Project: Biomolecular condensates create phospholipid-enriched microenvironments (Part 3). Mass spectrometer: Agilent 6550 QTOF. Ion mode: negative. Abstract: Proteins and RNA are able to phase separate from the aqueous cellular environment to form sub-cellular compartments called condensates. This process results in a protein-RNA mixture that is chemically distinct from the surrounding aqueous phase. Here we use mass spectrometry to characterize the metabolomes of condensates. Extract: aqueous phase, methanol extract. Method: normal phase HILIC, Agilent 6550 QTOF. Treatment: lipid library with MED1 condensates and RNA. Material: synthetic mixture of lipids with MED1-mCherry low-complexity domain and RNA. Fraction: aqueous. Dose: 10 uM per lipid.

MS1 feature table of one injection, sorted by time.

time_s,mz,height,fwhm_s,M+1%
1558,155.071,1.0e4,100,-
1558,142.975,9.7e3,5,-
1558,209.081,9.4e3,54,-
1558,295.180,8.8e3,64,-
1558,168.030,8.5e3,34,-
1558,368.996,8.5e3,4,-
1558,198.041,8.5e3,7,-
1558,341.196,8.2e3,22,-
1558,211.099,8.2e3,33,-
1558,254.147,8.2e3,25,-
1558,368.215,7.9e3,60,-
1558,388.979,7.7e3,14,-
1558,212.137,7.7e3,32,-
1558,238.996,7.7e3,11,-
1558,283.118,7.6e3,33,-
1558,270.142,7.6e3,46,-
1558,351.180,7.5e3,34,-
1558,213.113,7.3e3,17,-
1558,299.150,7.3e3,30,-
1558,353.195,7.0e3,6,-
1558,138.020,6.9e3,22,-
1558,225.078,6.8e3,17,-
1558,267.123,6.8e3,20,-
1558,145.096,6.5e3,6,-
1558,697.044,6.4e3,7,-
1558,749.012,6.4e3,5,-
1558,165.092,6.2e3,22,-
1558,183.066,5.9e3,24,-
1558,183.003,5.9e3,28,-
1558,266.112,5.8e3,13,-
1558,341.162,5.3e3,19,-
1558,213.076,5.3e3,22,-
1558,136.016,5.3e3,19,-
1558,394.978,4.5e3,9,-
1558,257.103,4.3e3,10,-
1558,92.996,4.2e3,18,-
1558,102.065,3.2e3,15,-
1558,221.154,3.1e3,10,-
1559,277.144,1.4e4,15,-
1559,179.071,1.4e4,131,-
1559,297.170,1.1e4,90,-
1559,227.093,1.1e4,90,-
1559,326.989,1.1e4,37,-
1559,279.160,1.0e4,96,-
1559,711.056,9.7e3,7,-
1559,345.151,9.1e3,55,-
1559,345.054,8.8e3,9,-
1559,271.031,8.8e3,6,-
1559,166.062,8.0e3,29,-
1559,327.180,6.9e3,21,-
1559,226.146,6.6e3,19,-
1559,413.201,6.1e3,10,-
1559,397.187,5.6e3,13,-
1559,147.066,4.7e3,13,-
1560,399.200,1.8e4,159,-
1560,673.100,1.5e4,11,-
1560,131.072,1.5e4,157,-
1560,416.199,1.3e4,80,-
1560,347.168,9.5e3,75,-
1560,398.203,7.6e3,27,-
1560,649.159,7.1e3,16,-
1560,243.152,6.6e3,26,-
1560,101.024,6.0e3,21,-
1560,304.116,5.8e3,24,-
1561,635.144,2.7e4,34,26
1561,351.021,1.8e4,38,-
1561,659.085,1.5e4,15,-
1561,383.206,1.1e4,103,-
1561,365.035,1.0e4,25,-
1561,213.149,7.6e3,38,-
1561,681.067,6.6e3,15,-
1562,192.034,2.8e4,46,-
1562,657.126,1.7e4,32,31
1562,350.052,1.4e4,137,-
1562,303.054,1.4e4,129,-
1562,120.035,1.4e4,183,-
1562,249.185,1.1e4,92,-
1562,269.003,6.3e3,5,-
1562,987.174,5.5e3,5,-
1563,622.132,1.0e4,52,53
1563,207.009,8.9e3,16,-
1563,973.158,8.2e3,22,-
1564,163.040,1.3e4,127,-
1564,143.035,7.5e3,43,-
1564,333.037,6.8e3,16,-
1564,137.025,5.1e3,11,-
1565,343.005,7.6e3,24,-
1565,169.050,6.7e3,29,-
1565,674.041,5.7e3,7,-
1565,101.006,5.4e3,24,-
1566,643.111,2.3e4,55,-
1566,326.994,1.0e4,8,-
1566,162.043,8.9e3,67,-
1566,367.006,7.0e3,9,-
1566,951.175,6.8e3,7,-
1566,679.107,5.5e3,6,-
1567,332.041,1.2e4,77,-
1567,157.061,7.5e3,29,-
1567,949.217,6.8e3,20,-
1567,444.109,5.9e3,10,-
1568,341.009,1.2e4,128,-
1568,287.036,8.5e3,45,-
1569,173.027,1.7e4,182,-
1569,192.016,1.6e4,9,-
1569,276.168,1.1e4,85,-
1569,971.199,9.2e3,23,-
1570,259.111,6.9e3,18,-
1570,407.090,6.5e3,18,-
1571,103.023,1.9e4,10,-
1571,222.022,7.8e3,12,-
1571,172.029,6.6e3,37,-
1571,255.195,6.1e3,19,-
1572,187.096,1.0e4,73,-
1572,259.079,8.1e3,37,-
1572,201.027,7.1e3,14,-
1572,103.039,7.1e3,22,-
1572,348.056,7.0e3,14,-
1573,340.010,1.5e4,175,-
1573,202.999,8.4e3,41,-
1573,179.014,8.0e3,24,-
1574,957.183,1.5e4,82,-
1574,152.020,6.2e3,17,-
1575,153.013,1.0e4,31,-
1575,249.034,8.6e3,28,-
1575,255.124,7.5e3,48,-
1575,34.968,7.4e3,24,-
1575,408.992,6.5e3,39,-
1575,285.077,6.3e3,35,-
1576,935.201,1.8e4,176,44
1576,285.170,7.1e3,52,-
1576,139.998,7.0e3,23,-
1577,328.084,1.0e4,66,-
1578,259.001,8.4e3,26,-
1579,115.077,1.1e4,109,-
1580,208.995,1.3e4,80,-
1580,204.032,8.0e3,23,-
1580,201.025,7.5e3,11,-
1581,349.057,1.7e4,164,-
1582,173.081,8.0e3,50,-
1582,547.149,6.8e3,5,-
1582,387.083,6.2e3,11,-
1584,192.016,1.6e4,13,-
1584,288.034,1.1e4,95,-
1584,115.004,7.4e3,46,-
1586,145.041,2.2e4,11,-
1586,161.020,9.6e3,52,-
1586,208.032,9.0e3,56,-
1586,138.988,6.8e3,8,-
1587,207.010,1.0e4,78,-
1588,103.039,7.7e3,19,-
1588,102.006,7.7e3,33,-
1589,431.091,7.7e3,12,-
1590,309.035,1.2e4,102,-
1590,176.999,1.1e4,7,-
1590,147.030,9.4e3,68,-
1590,325.196,8.9e3,63,-
1590,249.036,7.9e3,17,-
1590,387.083,7.2e3,8,-
1590,376.986,6.7e3,44,-
1591,206.015,9.8e3,56,-
1591,234.082,9.2e3,16,-
1592,254.996,8.1e3,35,-
1593,145.038,2.1e4,14,-
1593,100.012,9.4e3,60,-
1593,34.968,9.1e3,11,-
1593,428.214,8.0e3,48,-
1593,281.039,7.6e3,7,-
1593,227.163,7.2e3,53,-
1593,143.035,6.6e3,6,-
1594,280.042,7.5e3,36,-
1595,145.049,1.7e4,14,-
1595,287.033,9.2e3,13,-
1596,205.021,9.1e3,18,-
1597,115.040,1.0e4,74,-
1597,445.106,8.5e3,40,-
1598,179.015,8.4e3,27,-
1599,222.020,8.5e3,49,-
1600,308.194,9.8e3,76,-
1600,55.018,9.6e3,66,-
1600,259.001,7.6e3,7,-
1601,335.046,1.5e4,173,-
1601,132.036,1.1e4,96,-
1601,113.989,1.0e4,54,-
1601,463.117,8.8e3,66,-
1602,188.025,1.3e4,155,-
1602,158.940,8.0e3,5,-
1602,235.096,7.4e3,10,-
1604,192.033,2.6e4,29,-
1604,159.066,1.5e4,173,-
1604,196.026,1.0e4,80,-
1604,259.079,1.0e4,9,-
1604,248.040,8.7e3,60,-
1604,465.112,8.5e3,47,-
1605,192.016,1.6e4,16,-
1605,235.161,1.2e4,98,-
1605,231.140,8.6e3,68,-
1606,955.224,9.4e3,57,-
1606,180.991,9.3e3,104,-
1606,420.110,8.7e3,51,-
1606,234.083,8.6e3,11,-
1606,387.083,7.9e3,13,-
1607,1035.992,1.5e4,147,-
1607,345.151,8.3e3,13,-
1608,185.155,1.3e4,149,-
1608,231.049,1.1e4,138,-
1608,205.025,9.0e3,8,-
1608,162.043,8.3e3,4,-
1610,431.090,8.9e3,28,-
1611,633.186,1.3e4,114,-
1611,933.243,1.3e4,124,-
1611,464.115,8.9e3,63,-
1611,406.095,8.6e3,53,-
1612,347.003,1.0e4,79,-
1612,351.040,8.2e3,7,-
1614,147.030,9.3e3,9,-
1614,230.988,8.4e3,63,-
1614,636.085,8.2e3,32,-
1614,249.033,8.0e3,11,-
1616,445.106,8.4e3,15,-
1616,259.079,8.1e3,7,-
1617,75.009,1.4e4,153,-
1617,129.092,1.3e4,115,-
1617,187.062,9.4e3,80,-
1618,326.994,1.1e4,58,-
1618,420.110,9.1e3,4,-
1619,203.034,9.1e3,71,-
1619,308.999,9.0e3,84,-
1621,316.043,9.3e3,11,-
1621,205.023,8.9e3,9,-
1622,154.063,9.7e3,80,-
1622,351.043,9.5e3,14,-
1623,223.013,1.0e4,70,-
1623,421.105,9.2e3,75,-
1623,406.095,8.2e3,13,-
1625,192.031,2.4e4,8,-
1628,297.006,1.5e4,148,-
1628,202.999,8.7e3,34,-
1628,636.085,8.3e3,11,-
1629,192.016,1.7e4,13,-
1629,248.040,8.4e3,7,-
1630,176.999,1.1e4,15,-
1631,256.236,1.2e4,111,-
1631,115.040,1.1e4,18,-
1633,142.994,1.0e4,96,-
1633,164.041,9.5e3,15,-
1634,209.028,1.4e4,169,-
1634,141.092,1.3e4,133,-
1636,463.117,9.2e3,9,-
1636,249.185,9.1e3,17,-
1638,237.054,4.0e4,51,-
1640,369.192,9.8e3,4,-
1643,202.999,1.0e4,8,-
1646,193.011,1.9e4,12,-
1646,628.139,9.7e3,96,-
1647,157.089,1.1e4,97,-
1649,275.056,1.1e4,105,-
1649,308.194,1.0e4,7,-
1651,192.016,1.6e4,14,-
1651,326.992,1.2e4,42,-
1657,294.984,1.2e4,127,-
1658,972.139,1.1e4,124,-
1659,153.015,1.1e4,24,-
1662,209.154,1.1e4,124,-
1664,192.030,2.3e4,34,-
1666,636.085,9.9e3,37,-
1667,289.247,1.3e4,12,-
1667,294.984,1.1e4,11,-
1668,157.089,1.1e4,11,-
1670,192.034,2.2e4,8,-
1671,325.166,1.0e4,11,-
1672,237.054,3.4e4,20,-
1672,193.011,2.0e4,15,-
1673,296.009,1.2e4,19,-
1674,237.035,2.1e4,17,-
1678,42.002,1.1e4,13,-
1680,129.092,1.1e4,35,-
1680,256.236,1.1e4,7,-
1680,235.161,1.0e4,8,-
1683,294.984,1.0e4,9,-
1689,192.016,1.5e4,25,-
1691,237.035,1.9e4,8,-
1693,237.059,3.1e4,8,-
1700,231.050,1.1e4,8,-
1701,257.139,1.3e4,164,-
1701,295.157,1.2e4,8,-
1701,942.212,1.1e4,132,-
1704,289.253,1.4e4,8,-
1706,326.993,1.1e4,7,-
1708,237.054,3.2e4,19,-
1713,237.059,3.1e4,5,-
1713,237.034,1.9e4,5,-
1714,193.010,1.8e4,35,-
1716,192.016,1.5e4,11,-
1716,972.139,1.2e4,15,-
1717,188.025,1.2e4,16,-
1720,399.200,1.2e4,19,-
1723,257.139,1.4e4,11,-
1724,1035.992,1.5e4,25,-
1725,120.035,1.2e4,8,-
1727,289.255,1.4e4,12,-
1728,159.066,1.2e4,10,-
